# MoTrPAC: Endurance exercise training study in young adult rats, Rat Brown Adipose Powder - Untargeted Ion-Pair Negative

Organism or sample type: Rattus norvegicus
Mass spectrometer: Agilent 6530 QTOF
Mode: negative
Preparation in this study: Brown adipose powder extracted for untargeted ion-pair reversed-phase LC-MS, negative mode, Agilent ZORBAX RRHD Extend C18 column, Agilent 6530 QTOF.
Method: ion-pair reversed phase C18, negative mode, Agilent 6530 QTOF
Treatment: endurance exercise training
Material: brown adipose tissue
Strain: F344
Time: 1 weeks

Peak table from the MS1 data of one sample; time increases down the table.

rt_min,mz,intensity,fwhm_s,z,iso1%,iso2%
0.14,692.912,2.1e3,18,-,-,-
0.16,616.927,3.2e3,9,-,-,-
0.16,614.919,2.2e3,12,-,-,-
0.16,478.974,2.2e3,16,-,-,-
0.21,600.951,2.1e3,9,-,-,-
0.24,552.893,2.1e3,6,-,-,-
0.24,562.981,2.0e3,10,-,-,-
0.29,450.924,2.3e3,15,-,-,-
0.31,119.036,3.8e3,7,-,-,-
0.33,316.152,2.2e3,4,-,-,-
0.43,468.885,2.2e3,21,-,-,-
0.47,616.929,3.2e3,34,-,-,-
0.51,604.974,2.1e3,19,-,-,-
0.51,478.975,2.1e3,11,-,-,-
0.52,552.885,3.2e3,26,-,-,-
0.52,680.960,2.7e3,38,-,-,-
0.52,370.916,2.6e3,37,-,-,-
0.52,656.952,2.4e3,34,-,-,-
0.52,358.965,2.3e3,13,-,-,-
0.59,658.936,2.3e3,21,-,-,-
0.62,218.007,3.0e3,53,-,-,-
0.69,612.906,2.4e3,22,-,-,-
0.69,618.922,2.3e3,30,-,-,-
0.74,540.970,3.0e3,50,-,-,-
0.74,640.950,2.1e3,28,-,-,-
0.77,552.894,2.4e3,11,-,-,-
0.81,658.938,2.2e3,22,-,-,-
0.82,545.004,2.4e3,30,-,-,-
0.82,382.985,2.3e3,29,-,-,-
0.86,536.917,2.5e3,43,-,-,-
0.87,358.962,2.3e3,20,-,-,-
0.91,600.952,2.4e3,40,-,-,-
0.92,576.935,3.2e3,12,-,-,-
0.96,216.854,2.4e3,11,-,-,-
0.99,130.945,2.6e3,14,-,-,-
1.01,586.997,8.7e3,4,-,-,-
1.01,706.995,5.7e3,5,-,-,-
1.01,704.984,5.1e3,5,-,-,-
1.01,438.965,3.3e3,13,-,-,-
1.02,669.000,6.2e3,8,-,-,-
1.02,930.986,5.7e3,4,-,-,-
1.04,820.949,5.3e3,8,-,-,-
1.04,527.009,3.6e3,5,-,-,-
1.06,756.962,1.0e4,6,1,32,50
1.06,733.032,9.2e3,9,-,-,-
1.06,1002.976,8.9e3,5,-,-,-
1.06,765.984,8.3e3,7,1,57,-
1.06,684.980,6.3e3,14,-,-,-
1.06,479.999,5.2e3,5,-,-,-
1.06,750.010,5.0e3,6,-,-,-
1.06,1132.936,4.9e3,6,-,-,-
1.06,1114.963,4.8e3,10,-,-,-
1.06,741.989,4.6e3,4,-,-,-
1.06,562.004,4.0e3,4,-,-,-
1.06,1104.962,3.1e3,6,-,-,-
1.06,954.923,2.6e3,6,-,-,-
1.07,576.978,9.1e3,5,-,-,-
1.07,494.973,7.9e3,6,-,-,-
1.07,936.948,7.6e3,6,1,38,75
1.07,854.943,6.7e3,5,-,-,-
1.07,1100.955,6.5e3,7,-,-,-
1.07,254.975,5.9e3,8,-,-,-
1.07,952.930,4.4e3,6,-,-,-
1.07,659.984,4.2e3,4,-,-,-
1.07,772.937,4.1e3,6,-,-,-
1.07,578.977,4.0e3,4,-,-,-
1.07,1019.953,3.9e3,4,-,-,-
1.07,1036.927,3.6e3,6,-,-,-
1.07,870.919,3.0e3,4,-,-,-
1.09,1073.959,6.6e3,8,-,-,-
1.09,674.956,6.1e3,10,-,-,-
1.09,1034.935,5.5e3,6,-,-,-
1.09,1116.934,5.0e3,9,-,-,-
1.09,1032.961,4.7e3,10,1,96,-
1.09,1082.452,4.0e3,7,1,72,-
1.09,592.952,3.4e3,4,-,-,-
1.09,1001.944,3.2e3,8,-,-,-
1.09,669.082,2.9e3,6,-,-,-
1.11,798.932,1.0e4,7,-,-,-
1.11,1008.863,1.0e4,5,-,-,-
1.11,1090.929,9.2e3,4,-,-,-
1.11,978.915,8.9e3,8,-,-,-
1.11,646.896,8.8e3,5,-,-,-
1.11,1186.854,8.7e3,5,-,-,-
1.11,1172.929,8.3e3,6,-,-,-
1.11,716.927,8.1e3,7,-,-,-
1.11,1098.923,7.8e3,5,1,55,-
1.11,814.907,7.3e3,5,-,-,-
1.11,224.030,7.2e3,8,-,-,-
1.11,1171.938,7.0e3,9,-,-,-
1.11,1196.908,6.8e3,7,-,-,-
1.11,618.946,6.7e3,8,-,-,-
1.11,994.892,6.7e3,5,-,-,-
1.11,924.862,6.6e3,5,-,-,-
1.11,999.948,6.6e3,5,-,-,-
1.11,1081.951,6.4e3,7,-,-,-
1.11,1130.940,6.4e3,8,2,74,-
1.11,1097.927,6.3e3,4,-,-,-
1.11,1008.926,6.3e3,5,-,-,-
1.11,1049.937,6.2e3,6,-,-,-
